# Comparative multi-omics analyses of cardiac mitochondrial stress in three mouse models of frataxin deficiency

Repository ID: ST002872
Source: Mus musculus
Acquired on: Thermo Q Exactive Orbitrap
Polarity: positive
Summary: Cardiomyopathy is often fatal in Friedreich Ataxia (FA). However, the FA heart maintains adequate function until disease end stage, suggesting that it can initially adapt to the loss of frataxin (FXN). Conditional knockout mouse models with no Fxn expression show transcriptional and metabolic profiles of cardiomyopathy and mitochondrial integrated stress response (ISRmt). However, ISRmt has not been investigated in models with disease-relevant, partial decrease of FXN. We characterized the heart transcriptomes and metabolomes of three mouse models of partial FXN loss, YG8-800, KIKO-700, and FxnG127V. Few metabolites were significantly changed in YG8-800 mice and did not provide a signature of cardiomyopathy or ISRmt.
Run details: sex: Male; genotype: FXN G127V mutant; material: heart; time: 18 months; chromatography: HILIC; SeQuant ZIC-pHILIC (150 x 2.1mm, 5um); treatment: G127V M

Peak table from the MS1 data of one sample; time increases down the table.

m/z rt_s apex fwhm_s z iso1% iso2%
181.014 5 1.3e5 35 - - -
271.943 21 2.7e4 105 - - -
129.139 44 2.5e4 40 - - -
163.075 52 2.5e4 85 - - -
336.311 52 2.4e4 107 - - -
233.971 56 2.6e4 73 - - -
190.020 62 2.4e4 101 - - -
319.055 75 3.2e4 96 - - -
171.138 76 4.5e4 182 - - -
215.125 76 3.0e4 23 - - -
268.998 78 2.1e5 12 - - -
186.995 78 2.0e5 12 - - -
393.298 78 6.0e4 58 1 29 -
173.078 78 3.9e4 9 - - -
433.005 78 3.6e4 60 - - -
202.969 78 2.9e4 57 - - -
366.949 83 4.1e4 89 - - -
281.971 91 6.0e4 101 - - -
80.948 91 3.7e4 67 - - -
120.966 92 2.6e4 102 - - -
250.903 102 3.1e4 80 - - -
165.926 104 4.4e4 86 - - -
721.507 107 4.2e4 5 - - -
884.543 107 3.0e4 5 - - -
708.512 108 1.1e5 8 1 45 -
663.454 108 7.7e4 8 1 50 -
582.208 108 5.8e4 9 1 53 -
656.226 108 3.8e4 9 - - -
850.251 108 3.4e4 9 1 76 79
508.189 108 2.5e4 8 - - -
628.195 109 1.5e5 10 1 63 37
680.481 109 1.1e5 9 1 46 -
702.214 109 9.7e4 9 1 66 44
637.305 109 8.0e4 8 1 35 -
776.232 109 6.1e4 9 1 69 56
657.227 109 2.7e4 8 - - -
537.536 109 2.5e4 10 - - -
730.245 109 2.4e4 5 - - -
554.176 111 2.0e5 12 1 46 26
536.166 111 9.6e4 12 1 44 27
480.157 111 8.9e4 11 1 41 24
732.547 111 8.7e4 9 1 28 -
682.363 111 8.6e4 10 1 30 -
684.203 111 8.1e4 13 - - -
610.185 111 7.9e4 13 1 56 44
371.101 111 7.7e4 12 - - -
463.131 111 7.3e4 13 1 35 -
685.204 111 5.9e4 13 1 68 -
83.063 111 4.9e4 8 - - -
223.064 111 4.9e4 11 - - -
790.589 111 4.4e4 9 - - -
760.221 111 4.2e4 20 1 51 -
190.071 111 2.9e4 10 - - -
297.082 111 2.7e4 11 - - -
925.270 111 2.6e4 8 - - -
616.463 112 3.3e5 10 1 34 7
434.313 112 3.0e5 13 1 22 -
398.241 112 2.1e5 11 - - -
674.505 112 1.4e5 9 1 30 -
414.215 112 6.7e4 18 - - -
540.411 112 5.6e4 9 - - -
505.411 112 4.3e4 15 - - -
695.359 112 4.2e4 10 - - -
783.664 112 3.8e4 5 - - -
445.120 112 2.9e4 13 - - -
769.670 112 2.9e4 5 - - -
381.298 112 2.7e4 5 - - -
834.239 112 2.6e4 22 - - -
770.668 113 1.2e5 8 1 49 -
498.364 113 8.9e4 13 - - -
392.254 113 6.1e4 13 - - -
542.390 113 4.8e4 10 - - -
83.058 113 4.8e4 36 - - -
742.636 113 3.6e4 6 - - -
773.493 113 3.1e4 8 - - -
768.539 115 2.1e5 9 1 43 -
473.265 115 1.5e5 13 1 31 -
424.327 115 1.3e5 14 1 28 -
482.369 115 1.2e5 11 1 32 -
563.377 115 9.0e4 9 - - -
796.570 115 8.0e4 11 1 55 -
484.347 115 5.6e4 11 - - -
437.312 115 3.8e4 8 - - -
445.246 115 3.8e4 15 - - -
309.131 115 2.9e4 9 - - -
833.241 115 2.7e4 13 - - -
437.194 115 2.6e4 15 - - -
389.112 115 2.4e4 8 - - -
440.322 116 2.6e5 11 1 22 -
352.153 116 2.5e5 13 1 17 -
334.202 116 1.2e5 13 - - -
528.411 116 1.2e5 13 1 28 -
432.251 116 1.1e5 10 1 29 -
599.264 116 1.0e5 10 - - -
383.269 116 8.3e4 8 - - -
521.309 116 7.2e4 13 - - -
483.353 116 7.0e4 10 - - -
327.100 116 6.1e4 15 - - -
332.206 116 5.7e4 9 - - -
622.340 116 4.8e4 6 - - -
